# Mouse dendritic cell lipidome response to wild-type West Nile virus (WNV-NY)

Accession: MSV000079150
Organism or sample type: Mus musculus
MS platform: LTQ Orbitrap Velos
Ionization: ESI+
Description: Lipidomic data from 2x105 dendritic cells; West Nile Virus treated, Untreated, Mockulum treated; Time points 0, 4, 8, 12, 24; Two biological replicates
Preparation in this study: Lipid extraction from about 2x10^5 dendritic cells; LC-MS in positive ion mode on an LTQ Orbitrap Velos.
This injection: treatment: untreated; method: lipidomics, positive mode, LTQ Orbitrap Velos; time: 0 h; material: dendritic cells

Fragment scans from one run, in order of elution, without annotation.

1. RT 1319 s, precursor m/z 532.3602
(431.2592 | 26)
(432.2863 | 18)
(487.3539 | 100)
(488.3361 | 85)

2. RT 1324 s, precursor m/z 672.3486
(296.2883 | 5)
(332.3272 | 6)
(355.3383 | 8)
(459.4470 | 9)
(577.2619 | 31)
(589.2736 | 6)
(595.1140 | 6)
(616.4431 | 16)
(626.3749 | 15)
(627.3387 | 7)
(636.3187 | 8)
(637.3264 | 25)
(654.4723 | 39)
(655.6169 | 100)

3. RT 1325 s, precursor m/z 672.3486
(285.3075 | 5)
(296.2621 | 4)
(459.3872 | 5)
(577.1339 | 17)
(609.7259 | 7)
(614.4709 | 9)
(616.3835 | 22)
(619.2324 | 8)
(626.4812 | 9)
(637.3963 | 27)
(640.3425 | 6)
(644.4612 | 7)
(654.4186 | 29)
(655.5165 | 100)

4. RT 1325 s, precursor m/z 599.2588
(175.0171 | 4)
(181.0277 | 5)
(227.0489 | 4)
(231.0804 | 3)
(257.0601 | 3)
(283.1121 | 11)
(313.1229 | 49)
(331.1342 | 2)
(369.1862 | 19)
(487.1326 | 16)
(543.1964 | 100)
(599.2593 | 42)

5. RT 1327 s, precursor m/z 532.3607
(319.1111 | 4)
(375.1759 | 96)
(431.2388 | 100)
(487.3021 | 44)
(532.3608 | 8)

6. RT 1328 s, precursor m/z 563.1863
(211.0022 | 85)
(215.1452 | 42)
(223.0541 | 76)
(229.0130 | 21)
(271.2083 | 53)
(279.1172 | 73)
(297.1282 | 26)
(335.1804 | 19)
(375.0276 | 20)
(377.0952 | 35)
(433.1582 | 26)
(475.0962 | 22)
(507.1234 | 52)
(563.1860 | 100)

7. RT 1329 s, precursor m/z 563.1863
(210.9459 | 2)
(215.1171 | 4)
(241.1745 | 8)
(243.1668 | 2)
(271.2258 | 13)
(279.1144 | 5)
(297.1118 | 3)
(335.1891 | 21)
(353.1798 | 11)
(451.0748 | 4)
(475.2097 | 3)
(507.1720 | 100)
(531.2378 | 3)

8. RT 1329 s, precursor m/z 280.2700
(142.1612 | 2)
(151.0950 | 2)
(156.1254 | 3)
(165.1170 | 3)
(170.1983 | 2)
(179.1421 | 3)
(184.1707 | 3)
(221.1895 | 2)
(224.1822 | 2)
(244.2061 | 7)
(245.2323 | 40)
(262.2563 | 22)
(263.2396 | 100)

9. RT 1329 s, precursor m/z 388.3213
(92.0614 | 9)
(97.1142 | 9)
(119.0867 | 75)
(128.0358 | 9)
(133.0872 | 10)
(268.3011 | 18)
(269.2503 | 45)
(294.9817 | 10)
(332.1360 | 47)
(371.3003 | 14)
(388.3181 | 100)

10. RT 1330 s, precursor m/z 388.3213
(119.0954 | 5)
(251.1639 | 4)
(269.2438 | 12)
(311.2662 | 9)
(319.1904 | 19)
(325.3286 | 21)
(331.3021 | 10)
(332.2413 | 28)
(333.1790 | 29)
(343.3471 | 35)
(353.4380 | 4)
(360.3683 | 3)
(370.3242 | 34)
(371.3516 | 100)

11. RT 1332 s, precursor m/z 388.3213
(268.2441 | 8)
(311.3256 | 8)
(319.1362 | 19)
(325.3518 | 28)
(328.3503 | 7)
(331.1740 | 11)
(332.1812 | 37)
(333.1854 | 25)
(343.1178 | 60)
(352.2527 | 8)
(353.3113 | 10)
(370.2432 | 41)
(371.2628 | 100)
(380.1188 | 10)

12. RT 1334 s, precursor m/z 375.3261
(97.1021 | 3)
(107.0868 | 2)
(109.1022 | 4)
(125.0974 | 4)
(142.1241 | 3)
(155.1080 | 5)
(172.1346 | 3)
(263.0493 | 39)
(319.1122 | 100)

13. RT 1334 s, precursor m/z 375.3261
(93.0639 | 6)
(107.0979 | 13)
(111.0738 | 7)
(125.0880 | 16)
(135.0313 | 25)
(142.1024 | 9)
(153.0354 | 7)
(155.0440 | 13)
(170.1848 | 9)
(172.1187 | 28)
(188.0507 | 41)
(216.1123 | 7)
(217.1916 | 7)
(319.0998 | 100)

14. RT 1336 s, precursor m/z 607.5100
(337.2819 | 6)
(495.3582 | 6)
(549.5117 | 4)
(550.3136 | 9)
(551.3184 | 21)
(552.1593 | 4)
(553.9196 | 3)
(563.2520 | 100)
(571.6285 | 8)
(572.5433 | 3)
(589.5300 | 25)
(590.5791 | 17)
(595.8704 | 3)
(607.5160 | 17)

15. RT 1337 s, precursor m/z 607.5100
(272.2526 | 6)
(280.1802 | 8)
(281.0233 | 4)
(336.1548 | 11)
(337.2074 | 6)
(495.3804 | 7)
(549.3758 | 6)
(550.6977 | 5)
(551.3011 | 30)
(563.2009 | 100)
(571.5906 | 9)
(589.4456 | 38)
(590.4457 | 21)
(591.4454 | 6)

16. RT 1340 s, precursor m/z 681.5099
(195.0865 | 100)
(259.2626 | 29)
(277.2999 | 31)
(282.2523 | 39)
(294.1567 | 62)
(295.0058 | 33)
(478.4772 | 31)
(581.7093 | 27)
(587.7358 | 33)
(605.5754 | 51)
(622.5126 | 47)
(623.5042 | 40)
(663.3583 | 22)
(673.2649 | 47)

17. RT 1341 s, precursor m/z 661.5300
(334.2419 | 18)
(366.2320 | 12)
(505.4471 | 16)
(561.4633 | 23)
(573.5165 | 10)
(585.5434 | 9)
(603.4062 | 9)
(605.4128 | 13)
(629.4060 | 100)
(630.3778 | 38)
(643.4645 | 32)
(644.4993 | 36)
(652.0207 | 11)
(652.9363 | 18)

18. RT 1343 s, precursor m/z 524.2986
(95.0867 | 5)
(141.0713 | 12)
(159.0819 | 7)
(169.0780 | 7)
(195.0375 | 8)
(227.0482 | 16)
(239.0488 | 55)
(283.1134 | 8)
(313.1237 | 6)
(334.1426 | 4)
(337.0252 | 4)
(393.0894 | 6)
(413.0583 | 17)
(469.1223 | 100)

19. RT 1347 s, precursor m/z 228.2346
(102.1330 | 55)
(111.1118 | 59)
(116.1195 | 45)
(130.0545 | 84)
(141.1424 | 52)
(166.1282 | 13)
(168.2108 | 41)
(170.1953 | 46)
(172.1875 | 26)
(175.1751 | 53)
(192.1679 | 18)
(193.1914 | 100)
(200.8547 | 28)

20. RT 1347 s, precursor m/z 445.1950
(159.0527 | 6)
(213.1376 | 2)
(215.1013 | 14)
(223.0715 | 4)
(241.2091 | 25)
(243.1211 | 5)
(271.2178 | 39)
(279.1171 | 15)
(333.0602 | 19)
(335.1996 | 67)
(353.1793 | 8)
(389.1246 | 100)
(427.4181 | 2)
(429.1208 | 7)

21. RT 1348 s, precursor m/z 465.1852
(213.0119 | 23)
(258.9961 | 100)
(393.4737 | 2)
(409.1529 | 19)
(435.1889 | 37)
(447.4497 | 8)
(448.3615 | 3)

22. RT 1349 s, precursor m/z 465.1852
(195.0983 | 2)
(213.0394 | 22)
(259.0080 | 100)
(393.3544 | 3)
(409.1262 | 17)
(435.2309 | 29)
(447.4044 | 7)
(448.4441 | 2)

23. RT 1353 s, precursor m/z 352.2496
(150.1131 | 5)
(164.2106 | 9)
(165.0991 | 58)
(166.1513 | 8)
(192.0943 | 10)
(193.0962 | 44)
(194.0699 | 100)
(195.0523 | 3)
(210.1021 | 48)
(306.2930 | 71)
(317.2112 | 8)
(334.3158 | 35)
(335.3099 | 44)
(350.2940 | 11)

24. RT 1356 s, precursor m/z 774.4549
(133.0879 | 5)
(184.0749 | 14)
(217.1245 | 100)
(279.1158 | 4)
(331.1317 | 6)
(369.1866 | 28)
(390.0426 | 6)
(425.1188 | 6)
(481.1788 | 26)
(647.4617 | 4)
(665.2691 | 10)
(697.2920 | 13)
(729.7413 | 4)
(743.6766 | 5)

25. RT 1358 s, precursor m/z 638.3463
(337.0267 | 4)
(393.0906 | 10)
(394.0938 | 8)
(470.1269 | 2)
(525.1848 | 11)
(526.1882 | 28)
(581.2484 | 14)
(582.2519 | 100)

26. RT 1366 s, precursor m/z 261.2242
(121.0833 | 5)
(135.0538 | 10)
(145.0866 | 3)
(147.0874 | 6)
(149.1178 | 15)
(159.0975 | 5)
(161.0995 | 8)
(163.1088 | 15)
(173.1611 | 6)
(177.1279 | 6)
(187.1190 | 5)
(201.1821 | 4)
(243.1690 | 100)
(243.7716 | 6)

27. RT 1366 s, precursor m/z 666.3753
(215.1452 | 3)
(223.0542 | 3)
(271.2082 | 8)
(279.1169 | 8)
(335.1802 | 10)
(433.1587 | 5)
(453.1273 | 7)
(509.1898 | 40)
(565.2533 | 16)
(621.3160 | 100)

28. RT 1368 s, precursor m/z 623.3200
(272.1917 | 6)
(273.2375 | 6)
(335.2174 | 6)
(336.1977 | 8)
(337.2762 | 7)
(361.0638 | 9)
(417.1711 | 43)
(433.1852 | 24)
(434.1864 | 39)
(435.2285 | 12)
(510.2564 | 29)
(511.2360 | 36)
(566.3528 | 31)
(567.3121 | 100)

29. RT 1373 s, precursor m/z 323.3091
(109.1390 | 7)
(151.1963 | 11)
(177.1654 | 10)
(179.2047 | 7)
(207.1637 | 6)
(211.0706 | 10)
(235.1864 | 11)
(251.3024 | 9)
(267.1475 | 65)
(267.7947 | 8)
(278.3026 | 62)
(291.2853 | 13)
(305.2647 | 100)
(306.2640 | 11)

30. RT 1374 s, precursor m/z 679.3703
(194.0526 | 38)
(320.2801 | 28)
(382.2926 | 62)
(444.4507 | 23)
(508.3951 | 29)
(519.6692 | 30)
(603.4877 | 41)
(621.6403 | 68)
(623.2859 | 90)
(630.4366 | 33)
(647.4846 | 35)
(657.1035 | 22)
(661.6570 | 71)
(662.4119 | 100)

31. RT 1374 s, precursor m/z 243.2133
(121.0828 | 18)
(131.1340 | 25)
(133.1082 | 17)
(135.1510 | 11)
(145.0707 | 41)
(147.1122 | 36)
(149.1532 | 11)
(159.0592 | 50)
(161.1234 | 45)
(173.1150 | 100)
(175.1198 | 18)
(187.1319 | 93)
(201.2218 | 35)
(215.1283 | 36)

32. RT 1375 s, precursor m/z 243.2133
(121.1640 | 15)
(131.0256 | 20)
(133.1195 | 16)
(135.1302 | 16)
(145.1108 | 29)
(147.0920 | 31)
(149.1728 | 12)
(159.0612 | 49)
(161.1162 | 46)
(173.1365 | 100)
(175.1595 | 20)
(187.1328 | 100)
(201.1177 | 42)
(215.1483 | 41)

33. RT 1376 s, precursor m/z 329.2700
(83.0865 | 79)
(101.0612 | 86)
(109.1441 | 16)
(174.9407 | 12)
(193.2113 | 12)
(211.1355 | 84)
(229.1881 | 44)
(251.0850 | 40)
(252.9503 | 97)
(268.2582 | 33)
(281.3374 | 100)
(301.2571 | 13)
(311.1924 | 56)
(329.2691 | 91)

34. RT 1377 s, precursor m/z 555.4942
(256.2243 | 7)
(261.2264 | 14)
(278.2455 | 38)
(479.4521 | 7)
(497.5042 | 27)
(499.3941 | 89)
(500.1884 | 7)
(508.3832 | 6)
(519.4670 | 8)
(520.5435 | 6)
(521.5671 | 13)
(537.4158 | 55)
(538.5055 | 100)
(547.0259 | 18)

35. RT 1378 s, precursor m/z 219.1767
(107.1000 | 9)
(123.1511 | 9)
(135.1176 | 17)
(141.0436 | 22)
(145.1146 | 4)
(147.1719 | 3)
(149.1725 | 20)
(151.1877 | 4)
(161.1794 | 10)
(163.0851 | 100)
(175.1238 | 3)
(177.2256 | 8)
(191.2188 | 3)
(201.2368 | 27)

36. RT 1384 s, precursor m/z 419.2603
(98.9853 | 10)
(155.0119 | 32)
(176.1653 | 5)
(265.2554 | 100)
(288.2920 | 7)
(373.2577 | 6)

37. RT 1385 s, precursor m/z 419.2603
(154.9436 | 7)
(247.2130 | 8)
(265.1885 | 100)
(265.8893 | 5)
(335.2356 | 3)
(349.1118 | 3)
(363.1892 | 3)
(401.2311 | 9)

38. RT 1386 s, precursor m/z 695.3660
(311.3844 | 30)
(337.4181 | 23)
(351.3390 | 21)
(464.7112 | 26)
(479.3549 | 18)
(622.3104 | 32)
(637.5392 | 62)
(638.5767 | 24)
(647.9868 | 20)
(650.4040 | 19)
(659.2989 | 48)
(663.3956 | 40)
(677.6278 | 100)
(678.5992 | 17)

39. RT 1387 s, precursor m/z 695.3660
(328.6891 | 40)
(439.3545 | 30)
(591.0587 | 39)
(591.7153 | 29)
(619.4506 | 36)
(637.5026 | 58)
(639.2943 | 55)
(657.9017 | 31)
(663.1934 | 49)
(664.1750 | 53)
(665.5320 | 44)
(677.2991 | 100)
(678.4290 | 71)
(684.2394 | 53)

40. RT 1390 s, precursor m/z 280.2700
(149.0821 | 3)
(151.1495 | 2)
(156.1040 | 2)
(165.1245 | 4)
(170.1117 | 2)
(179.2244 | 4)
(184.1274 | 3)
(244.2881 | 3)
(245.2340 | 41)
(262.2799 | 11)
(263.2091 | 100)
(263.8437 | 5)

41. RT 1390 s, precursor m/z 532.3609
(191.1450 | 6)
(213.1271 | 9)
(319.1131 | 3)
(375.1761 | 96)
(431.2393 | 100)
(487.3025 | 41)

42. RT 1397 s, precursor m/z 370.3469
(195.0824 | 26)
(203.1335 | 6)
(227.1571 | 12)
(295.0569 | 13)
(310.2812 | 5)
(311.0562 | 11)
(314.2433 | 14)
(315.2331 | 5)
(325.2583 | 22)
(328.2088 | 16)
(329.0036 | 100)
(352.4250 | 55)
(353.2465 | 55)
(355.0690 | 9)

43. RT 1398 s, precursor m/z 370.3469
(195.1117 | 23)
(227.1747 | 9)
(287.0963 | 5)
(295.0511 | 11)
(310.2898 | 6)
(311.1285 | 12)
(314.2101 | 21)
(325.2584 | 26)
(329.0241 | 100)
(334.3440 | 5)
(352.3041 | 31)
(353.1753 | 61)
(355.0648 | 5)
(362.3099 | 5)

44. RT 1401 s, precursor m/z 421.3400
(109.1022 | 19)
(123.1178 | 11)
(133.0879 | 22)
(171.1396 | 100)
(172.1430 | 84)
(219.1817 | 8)
(321.1475 | 11)
(337.0294 | 12)
(354.1300 | 9)
(365.1362 | 17)
(365.2120 | 12)
(375.2668 | 18)
(393.0923 | 17)
(416.7660 | 9)

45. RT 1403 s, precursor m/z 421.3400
(171.1025 | 20)
(172.1526 | 18)
(239.1587 | 4)
(361.3642 | 3)
(365.2757 | 4)
(366.2274 | 5)
(375.3938 | 5)
(385.4368 | 2)
(403.3253 | 28)
(404.3223 | 100)

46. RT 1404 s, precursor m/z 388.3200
(119.0868 | 16)
(133.0867 | 4)
(179.0555 | 2)
(268.3043 | 7)
(287.8892 | 2)
(309.1482 | 2)
(327.2357 | 2)
(331.1346 | 5)
(332.1372 | 11)
(349.7826 | 2)
(370.3138 | 3)
(371.2314 | 4)
(371.2997 | 5)
(388.3219 | 100)

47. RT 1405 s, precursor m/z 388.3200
(268.3036 | 8)
(269.3344 | 5)
(280.2474 | 5)
(325.2968 | 8)
(331.2527 | 8)
(332.1456 | 31)
(333.1661 | 8)
(342.3590 | 7)
(343.2161 | 40)
(353.2372 | 6)
(357.2429 | 4)
(370.4286 | 31)
(371.2362 | 100)
(388.3237 | 26)

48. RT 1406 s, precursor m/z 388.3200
(233.2011 | 7)
(268.2940 | 7)
(325.3044 | 8)
(327.4007 | 5)
(330.1461 | 6)
(331.1368 | 9)
(332.1331 | 43)
(333.1423 | 8)
(342.0667 | 6)
(343.2451 | 55)
(346.2776 | 5)
(347.3088 | 6)
(370.2211 | 41)
(371.2090 | 100)

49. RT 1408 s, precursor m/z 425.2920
(322.3965 | 11)
(335.3368 | 6)
(353.3121 | 14)
(355.3039 | 4)
(365.2505 | 6)
(367.4416 | 4)
(369.2517 | 5)
(371.4357 | 4)
(379.4087 | 3)
(383.4456 | 3)
(393.2755 | 4)
(397.3025 | 4)
(407.3572 | 60)
(408.3258 | 100)

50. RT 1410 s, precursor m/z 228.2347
(97.1023 | 10)
(116.1077 | 13)
(134.0879 | 11)
(166.0757 | 8)
(170.0771 | 9)
(172.1095 | 12)
(175.2184 | 29)
(192.1790 | 14)
(193.1919 | 57)
(196.2256 | 27)
(200.2507 | 16)
(200.8792 | 8)
(210.1540 | 100)
(211.1598 | 81)

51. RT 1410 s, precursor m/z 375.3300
(263.0497 | 25)
(319.1129 | 100)

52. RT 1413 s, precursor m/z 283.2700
(95.0545 | 20)
(109.0790 | 14)
(123.0512 | 11)
(137.0369 | 11)
(151.0924 | 14)
(163.1254 | 13)
(177.1428 | 14)
(227.0745 | 10)
(241.1146 | 18)
(247.2621 | 67)
(248.1270 | 10)
(251.2083 | 12)
(265.2225 | 100)
(266.2192 | 22)

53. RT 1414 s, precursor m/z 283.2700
(95.0688 | 19)
(109.1323 | 12)
(135.1747 | 9)
(137.0627 | 15)
(151.1543 | 13)
(163.2145 | 15)
(165.2138 | 8)
(177.1748 | 17)
(227.2284 | 14)
(241.1829 | 8)
(247.3099 | 77)
(248.2948 | 10)
(265.2654 | 100)
(266.3172 | 22)

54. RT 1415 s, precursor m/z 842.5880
(311.2136 | 44)
(531.2803 | 21)
(536.5350 | 33)
(592.9570 | 18)
(656.2762 | 33)
(657.3115 | 27)
(712.3849 | 21)
(713.3851 | 100)
(740.2922 | 19)
(741.5020 | 24)
(768.2429 | 25)
(824.2123 | 38)
(825.3464 | 86)
(826.1609 | 24)

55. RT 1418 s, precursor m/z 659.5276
(135.0653 | 23)
(155.0177 | 58)
(172.0928 | 100)
(188.1324 | 61)
(334.2442 | 20)
(488.4340 | 15)
(559.3240 | 22)
(599.0727 | 12)
(601.6981 | 19)
(603.4531 | 13)
(629.0606 | 20)
(641.3884 | 45)
(642.5894 | 96)
(651.0212 | 19)

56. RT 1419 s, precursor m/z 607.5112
(280.2115 | 15)
(294.2859 | 29)
(335.1914 | 18)
(336.2102 | 22)
(495.2798 | 19)
(549.3833 | 14)
(550.3553 | 14)
(551.2812 | 100)
(571.5134 | 13)
(575.4158 | 12)
(589.5657 | 73)
(590.4803 | 17)
(596.0815 | 19)
(598.7918 | 18)

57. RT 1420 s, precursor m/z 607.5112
(172.1956 | 11)
(279.1852 | 13)
(294.2812 | 11)
(336.2475 | 8)
(337.2743 | 10)
(495.3135 | 12)
(543.7903 | 10)
(550.2340 | 9)
(551.2857 | 84)
(552.0562 | 8)
(571.4796 | 23)
(589.4246 | 100)
(590.5190 | 27)
(598.7983 | 9)

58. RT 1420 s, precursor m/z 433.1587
(91.0551 | 2)
(98.9852 | 8)
(147.1183 | 18)
(161.1342 | 2)
(163.0170 | 2)
(189.1657 | 3)
(215.1451 | 4)
(223.0541 | 4)
(226.9887 | 1)
(244.9998 | 29)
(279.1169 | 3)
(321.0317 | 10)
(377.0951 | 16)
(433.1584 | 100)

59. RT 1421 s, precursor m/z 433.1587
(159.0691 | 3)
(211.0354 | 5)
(215.1474 | 8)
(223.0710 | 7)
(244.9848 | 13)
(279.0966 | 31)
(318.9273 | 6)
(321.0026 | 76)
(322.9715 | 32)
(335.2715 | 10)
(375.9878 | 3)
(377.1334 | 100)
(415.3204 | 11)
(416.3499 | 5)

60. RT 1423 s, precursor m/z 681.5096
(163.1649 | 30)
(195.1173 | 99)
(294.2440 | 74)
(311.2950 | 42)
(432.4276 | 29)
(487.4832 | 31)
(583.4144 | 31)
(604.4142 | 37)
(622.4414 | 100)
(623.4407 | 47)
(636.6135 | 42)
(642.9468 | 42)
(652.1871 | 36)
(663.6051 | 51)
